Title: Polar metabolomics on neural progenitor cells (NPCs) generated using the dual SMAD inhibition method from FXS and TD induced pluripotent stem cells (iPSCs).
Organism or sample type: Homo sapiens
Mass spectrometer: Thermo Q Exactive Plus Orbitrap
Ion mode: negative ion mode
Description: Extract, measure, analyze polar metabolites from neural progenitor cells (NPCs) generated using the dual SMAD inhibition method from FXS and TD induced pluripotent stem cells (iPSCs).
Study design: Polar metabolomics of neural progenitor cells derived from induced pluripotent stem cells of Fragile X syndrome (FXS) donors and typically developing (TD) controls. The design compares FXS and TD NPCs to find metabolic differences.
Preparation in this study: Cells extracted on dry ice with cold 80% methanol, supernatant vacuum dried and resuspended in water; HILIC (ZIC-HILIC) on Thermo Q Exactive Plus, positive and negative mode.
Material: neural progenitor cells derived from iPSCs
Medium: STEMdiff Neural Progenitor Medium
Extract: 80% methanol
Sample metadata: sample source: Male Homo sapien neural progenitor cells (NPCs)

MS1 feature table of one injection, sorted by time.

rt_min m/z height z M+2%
13.21 176.065 1.8e5 - -
13.21 188.046 1.7e5 - -
13.21 131.043 1.7e5 - -
13.21 106.036 1.7e5 - -
13.21 154.025 1.7e5 - -
13.21 174.030 1.7e5 - -
13.21 192.066 1.7e5 - -
13.21 107.060 1.6e5 - -
13.21 152.082 1.6e5 - -
13.21 143.045 1.6e5 - -
13.21 197.057 1.5e5 - -
13.21 122.054 1.4e5 - -
13.21 294.111 1.4e5 - -
13.21 192.088 1.4e5 - -
13.21 71.012 1.4e5 - -
13.21 106.048 1.4e5 - -
13.21 199.097 1.4e5 - -
13.21 125.071 1.4e5 - -
13.21 186.041 1.3e5 - -
13.21 117.054 1.3e5 - -
13.21 187.081 1.3e5 - -
13.23 96.044 1.5e5 - -
13.23 132.029 1.4e5 - -
13.23 164.071 1.4e5 - -
13.26 178.059 3.6e5 - -
13.26 301.051 1.6e5 - -
13.28 214.109 1.3e5 - -
13.31 130.050 1.3e5 - -
13.35 182.963 1.4e5 - -
13.38 194.905 1.1e6 - -
13.38 272.884 2.2e5 - -
13.38 195.905 1.9e5 - -
13.40 116.927 8.5e5 - -
13.40 185.111 1.4e5 - -
13.40 210.931 1.4e5 - -
13.50 76.969 9.9e5 - -
13.50 231.100 1.8e5 - -
13.50 158.054 1.8e5 - -
13.50 197.082 1.8e5 - -
13.50 174.030 1.8e5 - -
